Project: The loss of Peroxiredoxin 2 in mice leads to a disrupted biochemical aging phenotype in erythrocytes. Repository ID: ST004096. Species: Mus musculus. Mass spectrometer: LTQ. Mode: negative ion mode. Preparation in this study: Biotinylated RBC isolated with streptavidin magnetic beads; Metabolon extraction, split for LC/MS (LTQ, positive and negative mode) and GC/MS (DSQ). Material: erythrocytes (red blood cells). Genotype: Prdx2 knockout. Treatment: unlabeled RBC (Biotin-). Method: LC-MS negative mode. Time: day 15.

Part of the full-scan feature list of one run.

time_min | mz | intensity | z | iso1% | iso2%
6.25 | 918.9 | 2.8e3 | - | - | -
6.25 | 322.8 | 2.8e3 | - | - | -
6.25 | 521.4 | 2.7e3 | - | - | -
6.26 | 821.3 | 1.1e4 | - | - | -
6.26 | 901.7 | 1.1e4 | 1 | 77 | -
6.26 | 846.2 | 8.6e3 | 1 | 62 | -
6.26 | 736.4 | 6.4e3 | 1 | 50 | -
6.26 | 324.5 | 5.9e3 | - | - | -
6.26 | 100.2 | 5.8e3 | - | - | -
6.26 | 588.6 | 5.5e3 | - | - | -
6.26 | 369.2 | 4.8e3 | - | - | -
6.26 | 732.7 | 4.1e3 | - | - | -
6.26 | 553.6 | 4.0e3 | - | - | -
6.26 | 394.9 | 3.8e3 | - | - | -
6.26 | 589.7 | 3.8e3 | - | - | -
6.26 | 361.2 | 3.5e3 | - | - | -
6.26 | 584.7 | 3.4e3 | - | - | -
6.26 | 321.5 | 3.3e3 | - | - | -
6.26 | 694.3 | 3.2e3 | - | - | -
6.26 | 682.3 | 3.2e3 | - | - | -
6.26 | 421.2 | 3.1e3 | - | - | -
6.26 | 377.8 | 3.0e3 | - | - | -
6.26 | 385.6 | 2.8e3 | - | - | -
6.26 | 323.2 | 2.6e3 | - | - | -
6.26 | 746.7 | 2.4e3 | - | - | -
6.26 | 587.5 | 2.1e3 | - | - | -
6.26 | 515.5 | 1.3e3 | - | - | -
6.26 | 631.0 | 1.0e4 | - | - | -
6.26 | 794.4 | 9.3e3 | - | - | -
6.26 | 903.6 | 8.2e3 | - | - | -
6.26 | 693.0 | 6.8e3 | - | - | -
6.26 | 341.4 | 5.6e3 | - | - | -
6.26 | 868.2 | 4.8e3 | - | - | -
6.26 | 668.4 | 4.5e3 | - | - | -
6.26 | 869.2 | 4.4e3 | - | - | -
6.26 | 507.4 | 4.2e3 | - | - | -
6.26 | 442.1 | 3.9e3 | - | - | -
6.26 | 708.0 | 3.0e3 | - | - | -
6.26 | 590.7 | 2.9e3 | - | - | -
6.26 | 623.6 | 1.5e3 | - | - | -
6.27 | 636.8 | 1.1e4 | - | - | -
6.27 | 425.3 | 9.5e3 | - | - | -
6.27 | 400.8 | 9.0e3 | 1 | 41 | -
6.27 | 396.8 | 8.8e3 | - | - | -
6.27 | 630.6 | 7.8e3 | - | - | -
6.27 | 810.4 | 7.7e3 | - | - | -
6.27 | 439.6 | 6.3e3 | - | - | -
6.27 | 371.2 | 5.0e3 | - | - | -
6.27 | 258.3 | 3.8e3 | - | - | -
6.27 | 248.4 | 2.8e3 | - | - | -
6.27 | 490.6 | 2.3e3 | - | - | -
6.27 | 894.9 | 2.3e3 | - | - | -
6.27 | 674.8 | 2.3e3 | - | - | -
6.27 | 563.6 | 1.7e3 | - | - | -
6.28 | 505.9 | 6.6e3 | - | - | -
6.28 | 554.6 | 5.9e3 | - | - | -
6.28 | 555.6 | 4.5e3 | - | - | -
6.28 | 592.4 | 3.7e3 | - | - | -
6.28 | 443.8 | 3.3e3 | - | - | -
6.28 | 570.6 | 3.1e3 | - | - | -
6.28 | 434.5 | 2.5e3 | - | - | -
6.28 | 812.6 | 2.4e3 | - | - | -
6.28 | 467.7 | 1.8e3 | - | - | -
6.28 | 550.5 | 1.6e3 | - | - | -
6.28 | 340.4 | 7.0e3 | - | - | -
6.28 | 194.2 | 5.4e3 | - | - | -
6.28 | 355.1 | 4.7e3 | - | - | -
6.28 | 413.4 | 4.0e3 | - | - | -
6.28 | 238.2 | 3.6e3 | - | - | -
6.30 | 384.6 | 2.8e3 | - | - | -
6.30 | 456.6 | 2.6e3 | - | - | -
6.30 | 308.3 | 2.1e3 | - | - | -
6.30 | 306.1 | 1.6e3 | - | - | -
6.31 | 356.7 | 7.1e3 | - | - | -
6.31 | 265.0 | 5.1e3 | - | - | -
6.31 | 436.8 | 3.9e3 | - | - | -
6.31 | 385.0 | 3.5e3 | - | - | -
6.31 | 387.4 | 2.9e3 | - | - | -
6.31 | 429.6 | 2.6e3 | - | - | -
6.31 | 394.4 | 2.5e3 | - | - | -
6.31 | 859.3 | 1.6e3 | - | - | -
6.31 | 576.5 | 1.6e3 | - | - | -
6.31 | 440.4 | 5.7e3 | 1 | 43 | -
6.31 | 530.4 | 1.7e3 | - | - | -
6.31 | 466.3 | 1.6e3 | - | - | -
6.31 | 657.8 | 1.3e3 | - | - | -
6.32 | 136.2 | 9.9e3 | - | - | -
6.32 | 341.0 | 5.6e3 | - | - | -
6.32 | 272.9 | 3.8e3 | - | - | -
6.32 | 307.3 | 3.2e3 | - | - | -
6.32 | 430.5 | 2.9e3 | - | - | -
6.32 | 506.9 | 2.7e3 | - | - | -
6.32 | 422.5 | 2.2e3 | - | - | -
6.32 | 541.9 | 2.2e3 | - | - | -
6.32 | 476.9 | 2.1e3 | - | - | -
6.32 | 467.1 | 2.0e3 | - | - | -
6.32 | 489.0 | 1.8e3 | - | - | -
6.32 | 539.7 | 1.6e3 | - | - | -
6.32 | 450.5 | 1.6e3 | - | - | -
6.32 | 360.2 | 1.5e3 | - | - | -
6.32 | 509.3 | 1.4e3 | - | - | -
6.33 | 372.8 | 8.1e3 | - | - | -
6.33 | 583.5 | 4.0e3 | 1 | 36 | -
6.33 | 351.1 | 4.0e3 | - | - | -
6.33 | 332.8 | 3.7e3 | - | - | -
6.33 | 396.3 | 3.2e3 | - | - | -
6.33 | 428.0 | 3.0e3 | - | - | -
6.33 | 357.9 | 2.9e3 | - | - | -
6.33 | 468.6 | 2.7e3 | - | - | -
6.33 | 337.4 | 2.7e3 | - | - | -
6.33 | 262.2 | 2.7e3 | - | - | -
6.33 | 460.9 | 2.7e3 | - | - | -
6.33 | 500.7 | 2.2e3 | - | - | -
6.33 | 464.1 | 2.1e3 | - | - | -
6.33 | 276.0 | 1.8e3 | - | - | -
6.33 | 571.7 | 1.5e3 | - | - | -
6.33 | 754.4 | 1.3e3 | - | - | -
6.33 | 326.4 | 5.6e3 | - | - | -
6.33 | 378.6 | 4.0e3 | - | - | -
6.33 | 110.2 | 3.0e3 | - | - | -
6.33 | 462.1 | 2.9e3 | - | - | -
6.33 | 524.4 | 2.7e3 | - | - | -
6.33 | 352.3 | 2.4e3 | - | - | -
6.33 | 350.0 | 2.1e3 | - | - | -
6.33 | 628.1 | 1.7e3 | - | - | -
6.33 | 575.6 | 1.6e3 | - | - | -
6.33 | 733.8 | 1.5e3 | - | - | -
6.33 | 485.4 | 1.3e3 | - | - | -
6.34 | 440.6 | 4.4e3 | - | - | -
6.34 | 258.4 | 4.3e3 | - | - | -
6.34 | 432.7 | 4.0e3 | - | - | -
6.34 | 502.4 | 3.7e3 | - | - | -
6.34 | 345.0 | 3.2e3 | - | - | -
6.34 | 354.4 | 3.2e3 | - | - | -
6.34 | 447.7 | 3.0e3 | - | - | -
6.34 | 414.1 | 2.8e3 | - | - | -
6.34 | 397.8 | 2.8e3 | - | - | -
6.34 | 492.8 | 2.6e3 | - | - | -
6.34 | 470.6 | 2.3e3 | - | - | -
6.34 | 431.8 | 1.9e3 | - | - | -
6.34 | 444.8 | 1.9e3 | - | - | -
6.34 | 376.1 | 1.5e3 | - | - | -
6.35 | 259.0 | 1.3e4 | 1 | 28 | -
6.35 | 251.2 | 9.3e3 | - | - | -
6.35 | 334.6 | 5.8e3 | - | - | -
6.35 | 272.3 | 4.4e3 | - | - | -
6.35 | 387.7 | 3.7e3 | - | - | -
6.35 | 337.0 | 2.7e3 | - | - | -
6.35 | 436.2 | 2.4e3 | - | - | -
6.35 | 437.0 | 2.3e3 | - | - | -
6.35 | 425.9 | 2.1e3 | - | - | -
6.35 | 494.9 | 1.8e3 | - | - | -
6.35 | 479.0 | 1.8e3 | - | - | -
6.35 | 535.7 | 1.7e3 | - | - | -
6.36 | 250.7 | 1.0e4 | - | - | -
6.36 | 228.2 | 8.3e3 | - | - | -
6.36 | 160.3 | 6.4e3 | - | - | -
6.36 | 286.5 | 6.0e3 | - | - | -
6.36 | 363.1 | 6.0e3 | - | - | -
6.36 | 417.1 | 5.4e3 | - | - | -
6.36 | 273.3 | 5.4e3 | - | - | -
6.36 | 378.2 | 4.7e3 | - | - | -
6.36 | 275.2 | 4.2e3 | - | - | -
6.36 | 294.3 | 4.1e3 | - | - | -
6.36 | 274.4 | 3.4e3 | - | - | -
6.36 | 240.3 | 3.3e3 | - | - | -
6.36 | 462.7 | 3.3e3 | - | - | -
6.36 | 379.4 | 3.0e3 | - | - | -
6.36 | 544.8 | 2.7e3 | - | - | -
6.36 | 382.5 | 2.6e3 | - | - | -
6.36 | 474.2 | 2.3e3 | - | - | -
6.36 | 700.8 | 2.1e3 | - | - | -
6.36 | 403.7 | 2.0e3 | - | - | -
6.36 | 355.2 | 1.9e3 | - | - | -
6.36 | 322.3 | 1.9e3 | - | - | -
6.36 | 525.6 | 1.8e3 | - | - | -
6.36 | 677.3 | 1.5e3 | - | - | -
6.36 | 737.7 | 1.3e3 | - | - | -
6.36 | 457.6 | 3.9e3 | - | - | -
6.36 | 246.3 | 3.9e3 | - | - | -
6.36 | 404.5 | 3.0e3 | - | - | -
6.36 | 458.9 | 2.9e3 | - | - | -
6.36 | 429.6 | 2.9e3 | - | - | -
6.36 | 374.1 | 2.9e3 | - | - | -
6.36 | 497.0 | 2.4e3 | - | - | -
6.36 | 602.7 | 2.1e3 | - | - | -
6.36 | 504.6 | 2.1e3 | - | - | -
6.36 | 508.7 | 1.9e3 | - | - | -
6.36 | 424.5 | 1.9e3 | - | - | -
6.36 | 612.8 | 1.8e3 | - | - | -
6.36 | 455.9 | 1.8e3 | - | - | -
6.36 | 624.7 | 1.7e3 | - | - | -
6.36 | 605.6 | 1.6e3 | - | - | -
6.36 | 931.0 | 1.5e3 | - | - | -
6.36 | 564.6 | 1.3e3 | - | - | -
6.37 | 293.3 | 7.4e3 | - | - | -
6.37 | 445.5 | 3.6e3 | - | - | -
6.37 | 375.1 | 3.3e3 | - | - | -
6.37 | 414.8 | 3.2e3 | - | - | -
6.37 | 359.2 | 2.7e3 | - | - | -
6.37 | 368.4 | 2.6e3 | - | - | -
6.37 | 448.4 | 2.5e3 | - | - | -
6.37 | 263.0 | 2.1e3 | - | - | -
6.37 | 389.8 | 1.6e3 | - | - | -
6.37 | 503.5 | 1.5e3 | - | - | -
6.37 | 736.2 | 1.5e3 | - | - | -
6.38 | 272.6 | 6.4e3 | - | - | -
6.38 | 302.4 | 5.8e3 | - | - | -
6.38 | 287.3 | 5.6e3 | - | - | -
6.38 | 268.3 | 4.0e3 | - | - | -
6.38 | 324.5 | 3.7e3 | - | - | -
6.38 | 273.9 | 3.4e3 | - | - | -
6.38 | 350.5 | 3.2e3 | - | - | -
6.38 | 248.2 | 3.1e3 | - | - | -
6.38 | 402.8 | 3.0e3 | - | - | -
6.38 | 501.5 | 2.9e3 | - | - | -
6.38 | 307.5 | 2.5e3 | - | - | -
6.38 | 337.3 | 2.2e3 | - | - | -
6.38 | 438.8 | 2.1e3 | - | - | -
6.38 | 559.5 | 2.0e3 | - | - | -
6.38 | 480.5 | 1.7e3 | - | - | -
6.38 | 449.3 | 3.2e3 | - | - | -
6.38 | 288.6 | 3.0e3 | - | - | -
6.38 | 486.7 | 1.7e3 | - | - | -
6.38 | 500.2 | 1.6e3 | - | - | -
6.38 | 528.1 | 1.6e3 | - | - | -
6.38 | 551.6 | 1.3e3 | - | - | -
6.39 | 427.5 | 2.5e3 | - | - | -
6.39 | 348.8 | 2.4e3 | - | - | -
6.39 | 479.7 | 2.2e3 | - | - | -
6.39 | 467.4 | 2.0e3 | - | - | -
6.39 | 563.8 | 1.4e3 | - | - | -
6.40 | 301.2 | 8.7e3 | - | - | -
6.40 | 357.5 | 4.2e3 | - | - | -
6.40 | 461.5 | 2.3e3 | - | - | -
6.40 | 474.7 | 2.3e3 | - | - | -
6.40 | 494.5 | 1.9e3 | - | - | -
6.40 | 416.2 | 1.9e3 | - | - | -
6.40 | 489.8 | 1.9e3 | - | - | -
6.40 | 454.3 | 1.8e3 | - | - | -
6.40 | 587.7 | 1.8e3 | - | - | -
6.40 | 492.9 | 1.7e3 | - | - | -
6.40 | 420.0 | 1.7e3 | - | - | -
6.40 | 539.9 | 1.7e3 | - | - | -
6.40 | 569.8 | 1.5e3 | - | - | -
6.40 | 550.5 | 1.5e3 | - | - | -
6.41 | 144.4 | 1.1e4 | - | - | -
6.41 | 330.2 | 6.1e3 | - | - | -
6.41 | 506.6 | 2.6e3 | - | - | -
6.41 | 345.9 | 2.2e3 | - | - | -
6.41 | 352.6 | 2.1e3 | - | - | -
6.41 | 541.4 | 1.9e3 | - | - | -
6.41 | 514.7 | 1.8e3 | - | - | -
6.41 | 361.8 | 1.8e3 | - | - | -
6.41 | 390.8 | 1.7e3 | - | - | -
6.41 | 287.7 | 1.7e3 | - | - | -
6.41 | 453.6 | 1.6e3 | - | - | -
6.41 | 618.7 | 1.5e3 | - | - | -
6.41 | 534.6 | 1.4e3 | - | - | -
6.41 | 469.5 | 1.4e3 | - | - | -
6.41 | 331.2 | 3.0e3 | - | - | -
6.41 | 416.8 | 2.8e3 | - | - | -
6.41 | 484.6 | 2.7e3 | - | - | -
6.41 | 465.8 | 2.2e3 | - | - | -
6.41 | 576.8 | 1.7e3 | - | - | -
6.41 | 419.6 | 1.4e3 | - | - | -
6.41 | 577.5 | 1.3e3 | - | - | -
6.42 | 312.7 | 5.4e3 | - | - | -
6.42 | 265.3 | 2.7e3 | - | - | -
6.42 | 410.8 | 1.8e3 | - | - | -
6.42 | 322.9 | 1.6e3 | - | - | -
6.42 | 455.2 | 1.6e3 | - | - | -
6.42 | 306.4 | 1.3e3 | - | - | -
6.42 | 556.2 | 1.3e3 | - | - | -
6.43 | 378.7 | 2.9e3 | - | - | -
6.43 | 482.6 | 2.1e3 | - | - | -
6.43 | 533.6 | 1.8e3 | - | - | -
6.43 | 517.6 | 1.4e3 | - | - | -
6.43 | 715.4 | 1.4e3 | - | - | -
6.43 | 435.4 | 1.4e3 | - | - | -
6.43 | 430.9 | 1.3e3 | - | - | -
6.43 | 272.3 | 2.3e3 | - | - | -
6.43 | 343.0 | 2.1e3 | - | - | -
6.43 | 568.2 | 2.1e3 | - | - | -
6.43 | 396.7 | 2.0e3 | - | - | -
6.43 | 426.4 | 1.7e3 | - | - | -
6.43 | 263.2 | 1.6e3 | - | - | -
6.43 | 388.7 | 1.5e3 | - | - | -
6.43 | 445.9 | 1.5e3 | - | - | -
6.43 | 443.9 | 1.4e3 | - | - | -
6.44 | 250.7 | 5.7e3 | - | - | -
6.44 | 291.3 | 1.9e3 | - | - | -
6.44 | 392.6 | 1.4e3 | - | - | -
6.45 | 452.8 | 2.0e3 | - | - | -
6.45 | 536.6 | 1.7e3 | - | - | -
6.45 | 390.3 | 1.7e3 | - | - | -
6.45 | 385.5 | 1.6e3 | - | - | -
6.45 | 448.8 | 1.5e3 | - | - | -
6.45 | 459.8 | 1.4e3 | - | - | -
6.45 | 325.9 | 1.4e3 | - | - | -
6.45 | 441.1 | 1.3e3 | - | - | -
6.46 | 250.2 | 4.0e3 | - | - | -
6.46 | 373.8 | 3.7e3 | 1 | 41 | -
6.46 | 309.1 | 2.0e3 | - | - | -
6.46 | 362.3 | 1.9e3 | - | - | -
6.46 | 409.5 | 1.8e3 | - | - | -
6.46 | 343.5 | 1.6e3 | - | - | -
6.46 | 520.6 | 1.5e3 | - | - | -
6.46 | 532.5 | 1.5e3 | - | - | -
6.46 | 487.8 | 1.4e3 | - | - | -
6.46 | 574.5 | 1.3e3 | - | - | -
6.47 | 330.7 | 2.8e3 | - | - | -
6.47 | 204.2 | 2.3e3 | - | - | -
6.47 | 339.4 | 2.3e3 | - | - | -
6.47 | 496.8 | 1.7e3 | - | - | -
6.47 | 466.4 | 1.6e3 | - | - | -
6.47 | 523.8 | 1.3e3 | - | - | -
6.48 | 289.0 | 2.0e3 | - | - | -
6.48 | 516.9 | 1.9e3 | - | - | -
6.48 | 414.9 | 1.9e3 | - | - | -
6.48 | 344.5 | 1.8e3 | - | - | -
6.48 | 590.7 | 1.5e3 | - | - | -
6.49 | 560.8 | 1.7e3 | - | - | -
6.49 | 482.8 | 1.7e3 | - | - | -
6.49 | 440.1 | 1.5e3 | - | - | -
6.49 | 368.5 | 1.4e3 | - | - | -
6.49 | 507.1 | 1.4e3 | - | - | -
6.50 | 302.3 | 3.6e3 | - | - | -
6.50 | 477.3 | 1.7e3 | - | - | -
6.50 | 428.1 | 1.6e3 | - | - | -
6.50 | 475.8 | 1.6e3 | - | - | -
6.50 | 447.9 | 1.3e3 | - | - | -
6.50 | 546.5 | 1.3e3 | - | - | -
6.52 | 194.2 | 2.4e3 | - | - | -
6.52 | 415.7 | 1.9e3 | - | - | -
6.52 | 371.3 | 2.1e3 | - | - | -
6.52 | 626.9 | 1.7e3 | - | - | -
6.52 | 468.2 | 1.3e3 | - | - | -
6.53 | 378.8 | 2.0e3 | - | - | -
6.53 | 427.7 | 1.4e3 | - | - | -
6.54 | 251.1 | 3.5e3 | - | - | -
6.54 | 433.3 | 1.5e3 | - | - | -
6.54 | 438.7 | 1.3e3 | - | - | -
6.54 | 290.3 | 1.5e3 | - | - | -
6.54 | 379.5 | 1.5e3 | - | - | -
6.54 | 341.3 | 1.4e3 | - | - | -
6.54 | 456.8 | 1.3e3 | - | - | -
6.54 | 677.4 | 1.3e3 | - | - | -
6.55 | 326.8 | 3.2e3 | - | - | -
6.55 | 314.7 | 2.2e3 | - | - | -
6.55 | 639.7 | 1.6e3 | - | - | -
6.57 | 287.1 | 3.2e3 | - | - | -
6.58 | 413.8 | 1.6e3 | - | - | -
6.58 | 477.8 | 1.3e3 | - | - | -
6.58 | 332.8 | 2.8e3 | - | - | -
6.58 | 308.4 | 1.4e3 | - | - | -
6.59 | 476.8 | 1.8e3 | - | - | -
6.60 | 338.4 | 1.7e3 | - | - | -
6.60 | 314.4 | 1.5e3 | - | - | -
6.60 | 673.4 | 1.4e3 | - | - | -
6.60 | 266.5 | 1.7e3 | - | - | -
6.61 | 434.6 | 1.5e3 | - | - | -
6.61 | 333.7 | 1.4e3 | - | - | -
6.62 | 263.1 | 1.7e3 | - | - | -
6.62 | 272.3 | 1.3e3 | - | - | -
6.63 | 303.1 | 1.9e3 | - | - | -
6.63 | 392.9 | 1.6e3 | - | - | -
6.64 | 330.7 | 2.2e3 | - | - | -
6.64 | 329.6 | 1.3e3 | - | - | -
6.65 | 261.1 | 2.1e3 | - | - | -
6.67 | 326.2 | 1.4e3 | - | - | -
6.70 | 351.1 | 3.4e3 | - | - | -
6.70 | 238.3 | 1.6e3 | - | - | -
6.70 | 378.8 | 1.7e3 | - | - | -
6.71 | 288.7 | 1.7e3 | - | - | -
6.72 | 268.4 | 1.6e3 | - | - | -
6.75 | 312.9 | 1.4e3 | - | - | -
6.76 | 296.5 | 1.3e3 | - | - | -
6.76 | 351.2 | 2.0e3 | - | - | -
6.76 | 272.4 | 1.8e3 | - | - | -
6.76 | 333.7 | 1.4e3 | - | - | -
6.78 | 314.2 | 1.9e3 | - | - | -
6.79 | 303.2 | 1.6e3 | - | - | -
6.79 | 311.3 | 1.5e3 | - | - | -
6.79 | 224.2 | 1.5e3 | - | - | -
6.80 | 315.9 | 1.7e3 | - | - | -
6.80 | 258.3 | 1.3e3 | - | - | -
6.82 | 287.4 | 2.0e3 | - | - | -
6.82 | 325.0 | 1.5e3 | - | - | -
6.83 | 286.8 | 2.1e3 | - | - | -
6.83 | 313.2 | 1.3e3 | - | - | -
6.84 | 329.7 | 1.9e3 | - | - | -
6.84 | 315.2 | 1.6e3 | - | - | -
6.85 | 409.0 | 1.3e3 | - | - | -
6.88 | 330.5 | 1.8e3 | - | - | -
6.89 | 350.6 | 1.5e3 | - | - | -
6.93 | 106.3 | 1.1e4 | - | - | -
6.93 | 327.0 | 1.6e3 | - | - | -
6.94 | 315.8 | 1.4e3 | - | - | -
6.94 | 287.8 | 1.3e3 | - | - | -
